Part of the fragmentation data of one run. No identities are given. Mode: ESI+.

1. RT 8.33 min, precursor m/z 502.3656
115.1104 = 6875
117.0889 = 10000
118.0965 = 1403
173.1575 = 2313
174.1598 = 803
175.1332 = 4028
188.1129 = 737
228.1129 = 687
233.1771 = 5112
233.2101 = 868
234.1784 = 752
293.2303 = 1056
349.2798 = 839
463.9783 = 737

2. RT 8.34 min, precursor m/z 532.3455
98.9837 = 3826
115.1144 = 10000
133.0696 = 3273
172.9994 = 3364
176.1413 = 3042
188.1016 = 3964
223.0663 = 2996
225.9136 = 3412
245.8861 = 3549
291.2229 = 3273
459.2498 = 4519
473.4039 = 3596
509.2947 = 3042
530.3976 = 5533

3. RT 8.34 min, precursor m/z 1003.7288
115.1113 = 3633
117.0893 = 2988
173.1534 = 10000
179.1051 = 820
231.1957 = 3206
232.2008 = 2678
233.1732 = 2279
249.2086 = 1311
289.2424 = 2279
347.2761 = 2054
348.2775 = 933
466.3390 = 750
639.4965 = 786
1000.7134 = 898

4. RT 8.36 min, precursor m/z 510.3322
81.0271 = 3730
99.0811 = 3074
173.1521 = 4917
175.1327 = 3157
175.1581 = 4753
176.1357 = 3362
184.8909 = 3936
233.1678 = 10000
271.2014 = 3484
302.7982 = 3442
317.2376 = 3279
397.1466 = 4304
429.2812 = 5000
445.3113 = 4263

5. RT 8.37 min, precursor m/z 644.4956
115.0743 = 2380
211.0872 = 2697
215.0873 = 2634
251.1640 = 2380
261.2178 = 10000
262.2256 = 5746
289.2325 = 2603
301.2542 = 3269
319.2705 = 3682
385.2823 = 2380
419.8606 = 2697
627.4885 = 5997
641.9462 = 3110
642.4538 = 6252

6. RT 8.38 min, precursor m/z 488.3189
133.0858 = 1854
135.1086 = 2097
141.0881 = 1747
197.1323 = 1720
229.1033 = 2151
273.1680 = 1478
324.8044 = 1129
401.2480 = 2339
441.3894 = 1559
462.0382 = 1237
473.2432 = 968
485.3793 = 1586
486.3304 = 2446
488.3247 = 10000

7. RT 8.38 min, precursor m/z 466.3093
89.0611 = 1467
109.1074 = 1698
177.1022 = 1740
182.1994 = 1636
220.2116 = 1636
243.1663 = 2054
414.2475 = 1531
448.4564 = 1593
449.3743 = 1572
463.3499 = 1698
464.2708 = 1656
464.3532 = 2830
464.3969 = 1510
466.3125 = 10000

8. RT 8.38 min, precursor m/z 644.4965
140.9042 = 5278
213.2193 = 4383
219.1561 = 3617
228.1118 = 3447
243.2274 = 4724
261.2192 = 10000
292.2238 = 3151
438.2884 = 3235
460.2874 = 4555
609.3047 = 3405
627.4816 = 6810
640.6821 = 4724
641.4681 = 3617
642.9500 = 3490

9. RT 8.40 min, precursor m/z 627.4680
95.0836 = 1321
164.1124 = 1355
177.1227 = 1389
200.8740 = 1355
201.0017 = 1801
223.0657 = 2058
261.2230 = 10000
301.2423 = 1218
319.2625 = 6245
371.1024 = 1423
381.3735 = 1287
408.2882 = 1492
444.3055 = 1818
511.3921 = 1270

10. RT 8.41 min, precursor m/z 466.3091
142.9360 = 9275
227.2036 = 10000
240.9668 = 5566
259.2454 = 5878
271.3138 = 8352
327.8053 = 7214
348.3018 = 9689
407.1731 = 6183
413.7792 = 7112
422.9596 = 5980
448.3362 = 5668
450.2828 = 6908
463.2807 = 5566
464.2763 = 7729

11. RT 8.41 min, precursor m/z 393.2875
98.9832 = 1342
111.1169 = 1740
113.1303 = 3186
123.0874 = 1614
149.0236 = 10000
167.0344 = 2285
190.9007 = 1405
198.8806 = 1006
214.1663 = 1447
273.1232 = 1531
279.1499 = 1761
327.8159 = 2034
391.0253 = 1426
391.2011 = 1342

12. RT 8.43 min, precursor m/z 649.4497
127.1450 = 1723
131.1452 = 898
229.0686 = 1045
284.8005 = 846
355.3552 = 752
379.1840 = 835
475.3092 = 972
563.3494 = 1211
564.3597 = 783
577.3607 = 731
592.3904 = 731
645.8924 = 752
647.4521 = 10000
647.5319 = 930

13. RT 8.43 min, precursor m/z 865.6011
157.1204 = 6831
196.0826 = 4098
283.8352 = 4471
322.9723 = 4347
356.1447 = 4036
388.7862 = 4160
413.2596 = 5279
457.8048 = 5526
468.9944 = 6767
560.3618 = 4160
576.4335 = 5650
663.4692 = 5279
807.6304 = 4098
863.5945 = 10000

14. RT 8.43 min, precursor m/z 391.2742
98.9830 = 1721
113.1351 = 1807
140.1001 = 1653
149.0227 = 10000
150.0209 = 1481
167.0331 = 8779
180.1132 = 1360
191.0060 = 1205
208.0681 = 1807
217.1243 = 1481
342.7781 = 1481
371.3249 = 1411
384.7901 = 1617
389.2596 = 1188

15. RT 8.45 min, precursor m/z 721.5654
145.1213 = 10000
146.1207 = 750
192.0323 = 543
217.1817 = 1530
245.2267 = 642
289.2407 = 1544
316.0449 = 956
339.8931 = 604
416.2039 = 619
433.3517 = 703
505.4041 = 673
593.9359 = 535
622.4277 = 573
681.4681 = 566

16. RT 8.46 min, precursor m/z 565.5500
228.1239 = 1616
229.1094 = 1316
241.2468 = 1147
281.2977 = 1838
282.2787 = 10000
283.2918 = 2751
299.2990 = 1486
309.3211 = 2932
310.3103 = 9517
311.3138 = 3546
327.3360 = 3703
328.3384 = 1382
485.3875 = 1095
486.3861 = 1043

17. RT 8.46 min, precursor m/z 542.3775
81.0319 = 1992
115.1105 = 8652
117.0900 = 3997
173.1522 = 10000
175.1346 = 3765
214.1605 = 2043
234.1768 = 1669
272.2010 = 2651
291.2151 = 2703
347.2824 = 3687
369.2674 = 1669
371.2403 = 3015
429.2797 = 3337
503.3561 = 2666

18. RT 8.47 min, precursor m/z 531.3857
97.0980 = 842
101.0949 = 1159
115.0754 = 1569
115.1111 = 5488
117.0897 = 10000
173.1518 = 4138
173.1801 = 580
175.1338 = 4319
233.1722 = 1870
291.2136 = 1733
349.2634 = 858
473.3232 = 558
529.4056 = 563
531.3792 = 1597

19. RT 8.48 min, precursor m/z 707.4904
213.1135 = 6889
329.1875 = 6035
387.2438 = 7315
403.8284 = 5304
426.3566 = 9022
453.3756 = 4878
539.3742 = 5060
597.8948 = 5486
647.3577 = 7258
703.5443 = 4878
704.4940 = 6951
704.5297 = 5245
705.5067 = 10000
705.5708 = 6769

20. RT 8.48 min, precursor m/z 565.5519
162.0328 = 790
175.1298 = 645
272.6999 = 678
281.2906 = 1916
282.2779 = 10000
283.2826 = 2831
284.2801 = 566
298.3417 = 1264
299.3034 = 1837
309.3253 = 2252
310.3098 = 8554
311.3100 = 1099
327.3335 = 2351
485.3740 = 975

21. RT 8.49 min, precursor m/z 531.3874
101.0960 = 764
115.1118 = 7798
116.1160 = 768
117.0904 = 10000
156.1360 = 837
173.1523 = 6807
175.1323 = 7539
176.1349 = 2104
231.1930 = 1160
233.1719 = 3459
234.1787 = 1234
291.2159 = 2148
309.2342 = 622
349.2600 = 1722

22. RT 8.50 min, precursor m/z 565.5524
281.2912 = 790
282.2795 = 7549
283.2807 = 1714
299.3030 = 1385
309.3275 = 809
310.3114 = 10000
311.3134 = 2448
327.3384 = 1381
328.3345 = 690
485.3775 = 524
563.4015 = 481

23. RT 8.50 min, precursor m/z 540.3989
81.0314 = 3911
115.1113 = 8472
117.0897 = 5576
173.1535 = 10000
185.1308 = 2031
214.1549 = 3320
231.1932 = 4001
233.1754 = 2744
243.1756 = 2751
347.2807 = 2449
371.2421 = 2056
429.2806 = 2291
445.3124 = 2019
487.3175 = 2019

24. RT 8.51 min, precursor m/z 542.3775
81.0297 = 5527
115.1115 = 6226
117.0896 = 5566
173.1521 = 10000
175.1332 = 2837
185.1341 = 2734
214.1548 = 3499
231.1948 = 4619
233.1735 = 3059
243.1758 = 3596
272.1926 = 2007
289.2361 = 2423
347.2765 = 2988
487.3219 = 1812

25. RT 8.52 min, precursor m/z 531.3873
101.0955 = 1001
115.1111 = 3982
116.1184 = 588
117.0904 = 10000
118.0921 = 763
159.1350 = 983
173.1527 = 4622
174.1581 = 446
175.1321 = 5688
231.1952 = 506
232.1853 = 409
233.1744 = 2207
291.2138 = 1198
407.3025 = 1005

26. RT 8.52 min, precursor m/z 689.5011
107.0491 = 4846
117.0922 = 5072
177.1169 = 3307
261.2201 = 10000
262.2249 = 9467
263.2274 = 3795
309.1985 = 3569
310.2522 = 3307
319.2612 = 5488
320.2648 = 7816
378.3076 = 5936
443.3070 = 3158
589.4290 = 6537
687.5433 = 4548

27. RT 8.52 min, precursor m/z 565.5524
228.1147 = 410
281.2924 = 1633
282.2792 = 7559
283.2781 = 2283
299.3073 = 1447
299.3465 = 431
300.3125 = 501
309.3240 = 1869
310.3103 = 10000
311.3123 = 1547
327.3404 = 1720
451.3441 = 775
485.3785 = 514

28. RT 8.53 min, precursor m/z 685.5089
118.0941 = 1337
135.0801 = 522
177.0990 = 518
193.1210 = 1437
233.1767 = 1194
261.2200 = 10000
262.2187 = 877
301.2504 = 580
309.2089 = 798
319.2650 = 4243
320.2652 = 697
377.3025 = 1290
435.3464 = 610
606.4212 = 493

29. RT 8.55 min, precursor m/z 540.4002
81.0294 = 3418
115.1111 = 9360
117.0905 = 3132
173.1522 = 10000
185.1300 = 1384
214.1516 = 3235
231.1966 = 5044
243.1816 = 1852
289.2376 = 1401
311.2252 = 1332
347.2730 = 3911
443.3025 = 1505
485.3523 = 1548
487.3100 = 1376

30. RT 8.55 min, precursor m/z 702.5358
117.0889 = 2083
173.1134 = 1279
261.2214 = 10000
262.2202 = 3230
319.2657 = 4902
327.2206 = 1509
367.2487 = 1624
377.2828 = 1476
660.4222 = 1476
685.5306 = 2312
699.4622 = 2229
699.5132 = 1902
700.4648 = 1311
700.9910 = 1229

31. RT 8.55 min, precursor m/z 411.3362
80.9459 = 4786
127.1130 = 7714
133.0803 = 4857
137.1281 = 2571
156.1401 = 4643
167.1355 = 5714
183.1725 = 10000
315.9539 = 3214
318.7845 = 6857
326.8019 = 3929
364.2892 = 5429
373.2427 = 2714
397.4109 = 2214
409.1771 = 3714

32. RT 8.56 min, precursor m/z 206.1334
76.0767 = 1261
95.0450 = 854
115.9710 = 1192
131.0879 = 1233
166.0909 = 664
187.0976 = 1315
188.1276 = 10000

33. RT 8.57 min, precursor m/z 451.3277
80.9443 = 6371
138.9081 = 3517
217.1085 = 8459
293.2129 = 4614
297.8507 = 4393
317.2894 = 7250
336.1043 = 10000
344.7662 = 3846
434.2794 = 8018
440.4185 = 4285
449.3658 = 5492

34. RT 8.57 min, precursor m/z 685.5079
127.1448 = 1490
163.1119 = 2593
171.1362 = 1434
175.1295 = 1159
193.1171 = 1423
258.8202 = 1434
261.2222 = 10000
262.2248 = 4514
263.2242 = 1137
307.2638 = 1247
319.2652 = 5430
320.2656 = 1214
551.4311 = 1225
622.3990 = 1458

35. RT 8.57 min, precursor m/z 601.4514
107.0840 = 8455
115.1088 = 7089
166.9839 = 6362
173.1312 = 8904
178.9881 = 5906
193.9945 = 6180
210.9910 = 7998
213.0172 = 7542
257.2268 = 10000
333.2737 = 5818
347.2159 = 6454
351.2572 = 8813
414.7796 = 7633
598.4404 = 7180

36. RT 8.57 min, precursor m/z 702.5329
115.0779 = 1807
131.1099 = 2053
175.1046 = 1711
191.1382 = 1711
211.1011 = 1882
251.1630 = 1692
261.2183 = 10000
287.2000 = 1654
307.9989 = 1635
319.2669 = 3518
455.2781 = 2415
655.4041 = 1711
685.5536 = 1844
699.4655 = 2395

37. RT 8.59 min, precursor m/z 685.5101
103.0502 = 1777
115.0747 = 2427
127.1486 = 3245
163.1101 = 2598
175.1392 = 2505
177.1300 = 2705
233.1730 = 2830
251.1700 = 2905
256.1102 = 1932
261.2205 = 10000
319.2619 = 7031
526.8275 = 1608
683.4349 = 1993
683.5065 = 1808

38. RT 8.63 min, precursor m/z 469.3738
187.1472 = 5242
228.1364 = 3104
249.2337 = 3656
270.2415 = 10000
284.8109 = 3104
284.9289 = 828
353.1322 = 4552
432.0847 = 3311
459.1418 = 2000
460.2866 = 5932
466.5283 = 3104
467.5337 = 6073

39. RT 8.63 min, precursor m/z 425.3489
133.0521 = 8378
226.2214 = 6879
228.1138 = 7503
229.2026 = 9627
258.8269 = 8378
284.7879 = 6750
302.7927 = 9002
328.2739 = 5627
365.2020 = 7001
409.3388 = 10000
423.0561 = 8501

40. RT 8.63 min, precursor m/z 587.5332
115.1157 = 5736
228.1205 = 6976
235.1376 = 6200
299.1832 = 8836
306.2389 = 7128
307.2152 = 7516
369.0704 = 4884
418.9001 = 8292
438.2383 = 5424
485.3550 = 4960
507.4117 = 6664
521.3783 = 5580
566.5166 = 5036
583.9117 = 10000

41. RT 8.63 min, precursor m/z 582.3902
99.0431 = 5094
101.0682 = 4909
115.1106 = 4909
173.1497 = 10000
175.1307 = 3981
329.2133 = 4213
343.2087 = 4398
412.2920 = 3519
480.5645 = 4075
525.3557 = 3657
534.0558 = 4075
571.4146 = 7039
579.9248 = 5417
580.4150 = 4351

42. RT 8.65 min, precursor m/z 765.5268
101.0574 = 3908
207.1732 = 3637
211.0919 = 4226
224.1666 = 4000
246.0421 = 3955
319.2139 = 3771
413.3270 = 3863
582.8929 = 4910
679.4370 = 10000
753.4744 = 5407
761.5235 = 4181
762.5793 = 7543
763.5302 = 8411
763.5903 = 3771

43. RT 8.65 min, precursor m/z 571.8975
81.0293 = 5332
115.1120 = 4778
117.0923 = 4839
173.1533 = 10000
174.1564 = 1439
175.1301 = 1277
185.1309 = 2944
214.1548 = 2134
231.1935 = 6084
272.1971 = 1721
313.1964 = 1283
347.2789 = 2146
369.2493 = 1025
545.3666 = 1097

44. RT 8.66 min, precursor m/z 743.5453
117.0880 = 1816
126.0687 = 1349
193.0873 = 1401
193.1222 = 1725
233.1804 = 1517
261.2196 = 10000
262.2225 = 2101
291.2230 = 1466
301.2476 = 1401
309.2770 = 1271
319.2620 = 4993
379.3351 = 1375
601.4000 = 1323
608.3944 = 1298

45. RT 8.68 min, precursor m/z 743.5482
101.0929 = 2070
111.1159 = 1041
117.0900 = 1495
175.1217 = 1293
177.1306 = 1222
189.1093 = 1132
193.1210 = 1990
261.2194 = 8877
262.2266 = 2465
309.2040 = 2465
319.2631 = 10000
320.2679 = 1091
377.3091 = 1666
493.3926 = 1495

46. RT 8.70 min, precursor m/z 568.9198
115.1104 = 4512
117.0914 = 2815
173.1519 = 10000
174.1597 = 1044
175.1305 = 1744
185.1346 = 1295
214.1568 = 1238
231.1964 = 2411
233.1743 = 1881
282.2791 = 1417
289.2355 = 1431
347.2762 = 1572
429.2797 = 1177
566.6240 = 1230

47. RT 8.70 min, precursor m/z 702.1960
266.9962 = 1504
281.0497 = 1425
299.0593 = 6792
341.0208 = 2629
355.0703 = 6323
356.0670 = 2181
359.0255 = 2280
360.0225 = 1384
371.1018 = 10000
372.0968 = 1783
430.0851 = 2581
445.1234 = 3477
446.1153 = 2659
699.5269 = 1355

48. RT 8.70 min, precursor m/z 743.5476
101.0633 = 570
117.0935 = 1436
127.1437 = 648
193.1222 = 1161
233.1781 = 1073
234.1798 = 560
261.2186 = 10000
262.2262 = 1534
303.2735 = 601
309.2109 = 1249
319.2635 = 5649
320.2651 = 1223
435.3530 = 1083
551.4247 = 897

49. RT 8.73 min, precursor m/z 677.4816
161.1189 = 4619
186.0870 = 5570
201.0762 = 4685
219.1534 = 5381
242.2156 = 6394
268.1969 = 7218
282.2844 = 7344
313.3108 = 4685
331.2351 = 4685
367.1133 = 4685
511.8983 = 5189
551.3580 = 5695
575.0015 = 4430
675.3712 = 10000

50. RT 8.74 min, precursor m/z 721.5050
185.0821 = 5521
215.0853 = 5594
229.0435 = 5970
298.8594 = 4774
303.1377 = 5372
309.0898 = 7235
385.2178 = 6714
480.6719 = 4329
527.1874 = 5150
555.4036 = 5073
582.4246 = 6791
605.7264 = 3953
718.5480 = 9624
719.4609 = 10000

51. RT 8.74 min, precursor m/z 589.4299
115.1127 = 1357
173.1562 = 4164
175.1321 = 2789
215.1665 = 1487
291.2070 = 1357
307.1808 = 1822
311.1626 = 1878
357.2878 = 1561
463.9942 = 1729
503.3346 = 1394
506.9106 = 1525
536.9592 = 1431
587.4913 = 1673
587.5465 = 10000

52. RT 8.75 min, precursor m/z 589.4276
103.0724 = 2672
133.0874 = 3306
173.1585 = 1846
175.1360 = 2589
177.1142 = 2836
206.1437 = 2369
215.1230 = 2094
349.2662 = 3608
382.7424 = 2094
440.8688 = 2285
586.3768 = 2396
586.5045 = 1818
587.5457 = 10000
587.5866 = 2425

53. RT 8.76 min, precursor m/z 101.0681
81.7251 = 1202
101.0697 = 10000

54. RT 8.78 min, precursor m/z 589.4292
117.0943 = 2913
124.0849 = 2718
133.0881 = 3042
138.9101 = 2524
173.1514 = 5859
226.1017 = 2298
229.1278 = 4627
231.1989 = 2298
233.1682 = 3529
245.0952 = 2881
281.2899 = 2524
447.0048 = 3237
542.9685 = 2395
587.5495 = 10000

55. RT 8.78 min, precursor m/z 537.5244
98.9856 = 753
228.1232 = 1122
274.8012 = 690
281.2930 = 1678
282.2364 = 659
282.2791 = 10000
283.2872 = 2432
299.3046 = 2393
318.7902 = 1930
319.7896 = 917
336.7956 = 776
359.8262 = 721
471.7878 = 1678
535.3452 = 682

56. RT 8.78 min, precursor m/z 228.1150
137.9628 = 1400
142.9911 = 1068
157.0010 = 995
159.9397 = 1227
182.9595 = 909
184.0923 = 1212
200.9713 = 620
228.1184 = 10000

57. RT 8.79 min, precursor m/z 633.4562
89.0595 = 9061
155.0871 = 8853
162.9026 = 6358
200.1132 = 10000
264.2682 = 9691
267.0002 = 6773
282.2843 = 6043
329.1649 = 7291
373.1124 = 6043
389.1718 = 6565
541.3557 = 7397
630.3559 = 9899
630.5754 = 7712
631.5464 = 7920

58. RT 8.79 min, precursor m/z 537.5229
101.0697 = 444
174.9995 = 468
183.2109 = 482
227.1319 = 515
244.7953 = 557
281.2949 = 2891
282.2796 = 10000
283.2858 = 916
299.3059 = 2178
300.3220 = 534
399.2890 = 416
471.7967 = 1375
489.8086 = 893
535.3502 = 435

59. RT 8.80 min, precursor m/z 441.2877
179.1726 = 1489
228.1214 = 6594
238.1598 = 1702
244.8440 = 10000
255.0499 = 8723
379.2860 = 7339
422.3286 = 6277
424.3639 = 5848
425.3693 = 5000

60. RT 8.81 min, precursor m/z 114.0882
113.0789 = 1282
114.0559 = 1752
114.0918 = 10000

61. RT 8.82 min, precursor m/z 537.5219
281.2938 = 1652
282.2789 = 10000
283.2798 = 1716
284.2892 = 561
299.3051 = 2526
300.3121 = 524
471.8001 = 555
489.8092 = 557

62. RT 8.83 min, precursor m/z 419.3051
82.9445 = 1322
85.0991 = 1677
99.0426 = 1871
127.1477 = 2484
149.0224 = 10000
150.0241 = 1693
190.0541 = 677
210.8253 = 806
252.1933 = 1049
275.1594 = 2710
292.1097 = 790
293.1786 = 1451
394.9128 = 855

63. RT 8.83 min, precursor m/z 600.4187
81.0323 = 4736
101.0957 = 2869
115.1122 = 10000
117.0895 = 4651
173.1531 = 6641
175.1276 = 2710
214.1522 = 4407
231.1964 = 3711
233.1760 = 4846
311.2285 = 2002
347.2858 = 2258
429.2786 = 2454
543.3923 = 1990
561.3876 = 1782

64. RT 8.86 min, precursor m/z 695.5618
115.0715 = 1646
131.1062 = 1365
196.8644 = 1589
280.2645 = 1495
359.8231 = 1384
365.2476 = 1720
407.3624 = 1514
485.8911 = 1589
609.4457 = 1402
611.4218 = 10000
611.9221 = 6394
612.9217 = 1495
693.4547 = 2131
693.5018 = 2205

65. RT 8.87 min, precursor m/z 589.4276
101.0954 = 1076
115.0766 = 555
115.1120 = 6812
117.0909 = 8926
118.0928 = 677
173.1525 = 8345
174.1544 = 1515
175.1311 = 10000
231.1954 = 990
233.1755 = 5508
234.1690 = 549
291.2171 = 1096
349.2509 = 960
587.5447 = 1196

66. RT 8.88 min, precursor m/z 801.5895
127.1494 = 2164
193.1218 = 1487
251.1753 = 1460
261.2199 = 10000
262.2253 = 1694
291.2278 = 1329
301.2544 = 1499
309.1912 = 1669
309.2401 = 1487
319.2631 = 2595
320.2638 = 1317
765.5009 = 1304
799.7228 = 1538
801.5907 = 1473

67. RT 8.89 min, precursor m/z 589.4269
115.0727 = 844
115.1112 = 8633
117.0900 = 10000
118.0933 = 659
173.1532 = 7729
175.1332 = 5703
176.1343 = 1126
231.1952 = 1373
233.1746 = 4973
234.1761 = 685
291.2173 = 1793
349.2558 = 1520
407.3018 = 690
587.5463 = 726

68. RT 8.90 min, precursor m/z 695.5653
97.0487 = 2297
175.1312 = 3265
228.1040 = 2194
233.1680 = 2577
249.0956 = 2169
308.2944 = 2756
429.0714 = 2347
454.4349 = 2246
611.4123 = 4719
611.9208 = 10000
612.4219 = 2399
692.3726 = 2297
692.5137 = 4132
693.6965 = 2144

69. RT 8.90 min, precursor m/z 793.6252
117.0933 = 2101
145.1229 = 10000
146.1260 = 1525
147.1269 = 1561
175.1328 = 2343
218.1822 = 1821
226.0310 = 1580
228.1172 = 3586
251.1811 = 1636
289.2356 = 4014
289.2521 = 3086
433.3478 = 3010
647.9500 = 1543
791.5838 = 2825

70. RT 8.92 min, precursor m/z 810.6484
131.9651 = 2306
145.1201 = 10000
217.1828 = 4851
289.2336 = 3713
292.8047 = 2366
433.3543 = 2844
504.3584 = 2786
506.4087 = 5122
537.4570 = 2455
672.8943 = 2275
793.6505 = 3474
794.6447 = 3623
807.5979 = 4612
810.6601 = 5688

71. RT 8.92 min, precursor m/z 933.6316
228.1280 = 831
291.9497 = 952
446.3562 = 1060
532.3710 = 783
611.4210 = 1133
706.9819 = 795
734.3647 = 771
769.4226 = 844
815.6197 = 952
832.9955 = 976
876.2852 = 844
891.6026 = 952
929.6682 = 1470
933.6405 = 10000

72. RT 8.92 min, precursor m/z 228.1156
158.9673 = 5428
187.1004 = 10000
200.9753 = 5715
209.1895 = 6094
226.2650 = 3333

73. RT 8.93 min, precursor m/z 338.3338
85.1006 = 6932
193.1457 = 10000
223.2014 = 5078
254.2453 = 5242
268.2660 = 4112
282.2668 = 4676
282.7044 = 1693
296.0143 = 5078
297.3405 = 2580
299.1260 = 6447
303.3049 = 6689
321.3123 = 3870

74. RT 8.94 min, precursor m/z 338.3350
111.1135 = 2428
128.1042 = 1742
169.0699 = 3140
184.1698 = 1847
185.1914 = 1847
240.0965 = 2217
240.2353 = 2559
264.8467 = 2666
279.1632 = 1583
303.3085 = 2349
308.8951 = 3193
319.2076 = 1504
336.2397 = 1504
338.3397 = 10000

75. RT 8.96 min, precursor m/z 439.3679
83.0851 = 4510
95.0889 = 10000
99.0777 = 4293
109.1015 = 5110
163.1476 = 6413
183.1746 = 7933
227.2028 = 3043
228.0691 = 4457
380.3791 = 2012
403.1229 = 2935
419.3371 = 3153
421.2040 = 3913
421.4115 = 2772
437.2863 = 3480

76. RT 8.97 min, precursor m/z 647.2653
101.1234 = 721
103.0778 = 558
117.0888 = 1115
202.1736 = 652
233.1763 = 514
241.0991 = 545
253.1496 = 583
310.2291 = 608
479.2599 = 445
479.3688 = 10000
480.3700 = 3916
481.3682 = 683
577.4781 = 551
644.5789 = 526

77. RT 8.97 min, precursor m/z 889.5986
219.1716 = 2802
228.2017 = 10000
240.0774 = 2880
252.1590 = 2880
299.1902 = 4708
311.2855 = 3036
349.2559 = 2686
451.3371 = 2840
555.1045 = 2880
747.5165 = 2762
815.5366 = 3931
885.6776 = 4396
886.6968 = 2724
887.5403 = 3619

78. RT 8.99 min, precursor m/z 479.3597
98.9283 = 1313
98.9839 = 10000
101.0724 = 1900
143.0155 = 1765
207.0270 = 1946
228.1200 = 1584
235.2141 = 1674
243.2432 = 1539
257.2155 = 2059
341.2841 = 2059
400.8996 = 1176
421.3329 = 1313
439.3486 = 1199
455.9566 = 2149

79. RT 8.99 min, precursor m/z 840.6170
87.0396 = 673
133.0824 = 527
225.1793 = 463
227.2005 = 10000
228.2009 = 958
285.0009 = 667
315.2524 = 635
501.9826 = 609
671.4166 = 470
789.9492 = 482
797.5931 = 527
799.0508 = 717
837.5577 = 635
840.6204 = 2671

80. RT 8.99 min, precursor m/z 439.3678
270.1311 = 7461
373.9598 = 10000
406.0469 = 3582
422.3412 = 8955
437.2344 = 6567

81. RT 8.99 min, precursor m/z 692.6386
87.0409 = 2489
109.0649 = 3081
228.1196 = 2985
263.2305 = 2465
280.2610 = 10000
281.2644 = 4740
283.2693 = 2985
291.2698 = 3650
298.2683 = 4859
308.2962 = 3059
339.3524 = 2347
426.3920 = 2868
454.4280 = 2985
690.6107 = 3413

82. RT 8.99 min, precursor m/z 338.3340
149.1328 = 9013
180.8604 = 7118
236.8069 = 6307
247.2402 = 5137
254.2505 = 8739
256.2686 = 7026
262.2491 = 6219
308.0202 = 5768
321.3191 = 10000

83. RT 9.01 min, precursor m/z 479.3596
98.9813 = 10000
109.0975 = 7500
121.0100 = 4533
225.1801 = 6722
235.1691 = 6172
253.0519 = 6488
257.2112 = 5705
281.1811 = 3908
311.1172 = 3283
351.2642 = 6406
416.2309 = 5156
421.2296 = 4844
444.3787 = 4141
477.2781 = 6250

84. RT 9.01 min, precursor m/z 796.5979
227.1998 = 10000
228.2023 = 1830

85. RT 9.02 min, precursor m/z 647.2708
175.1321 = 665
279.2256 = 779
285.2194 = 634
309.1798 = 611
463.3741 = 672
479.3698 = 10000
479.4825 = 687
480.3668 = 4377
481.3745 = 1031
482.3800 = 634
564.2824 = 657
600.4880 = 619
644.5834 = 756
645.5250 = 657

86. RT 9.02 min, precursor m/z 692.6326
199.1669 = 3926
234.0013 = 4382
263.2310 = 8995
280.2608 = 8037
281.2627 = 6801
283.2601 = 10000
298.2732 = 7442
308.2964 = 5205
426.3963 = 4838
524.3452 = 5569
631.4468 = 5569
639.9377 = 4838
674.6542 = 5066
689.2913 = 4795

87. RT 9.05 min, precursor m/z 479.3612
98.9825 = 10000
121.1018 = 2182
200.0609 = 2762
226.0346 = 1546
228.1154 = 2293
229.1250 = 2789
237.1895 = 2707
245.1403 = 1629
267.1066 = 1767
351.2879 = 1850
420.2358 = 3534
437.0107 = 2210
477.2688 = 1740
477.3839 = 1684

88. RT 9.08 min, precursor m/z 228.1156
142.9942 = 2009
167.0507 = 1709
177.9564 = 924
200.9680 = 1593
211.1238 = 1593
228.1184 = 10000

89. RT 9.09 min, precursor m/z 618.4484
101.0954 = 1056
115.0769 = 2150
115.1108 = 8330
116.1170 = 977
117.0910 = 10000
118.0935 = 1097
173.1539 = 6895
175.1329 = 8301
176.1395 = 1340
177.1429 = 1006
233.1725 = 3010
291.2144 = 2391
349.2569 = 1469
407.3084 = 1156

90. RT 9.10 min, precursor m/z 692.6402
227.1989 = 10000
228.2030 = 2438
262.2528 = 1215
267.2523 = 1135
280.2648 = 5576
281.2608 = 1232
290.2892 = 1082
298.2747 = 1037
299.2810 = 1329
310.9948 = 869
406.3983 = 931
658.5754 = 905
674.6304 = 1685
689.5755 = 905

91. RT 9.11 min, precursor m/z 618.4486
99.0801 = 1088
101.0944 = 1862
115.0729 = 1428
115.1113 = 9248
117.0897 = 7773
157.1202 = 1154
173.1529 = 10000
175.1334 = 7607
176.1380 = 2117
231.1988 = 1854
233.1715 = 4595
291.2157 = 1790
349.2566 = 2288
407.3043 = 1232

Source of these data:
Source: Homo sapiens
Acquired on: maXis
Preparation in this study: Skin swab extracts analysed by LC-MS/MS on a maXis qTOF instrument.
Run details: material: skin swab extract
Study: skin swabs
MassIVE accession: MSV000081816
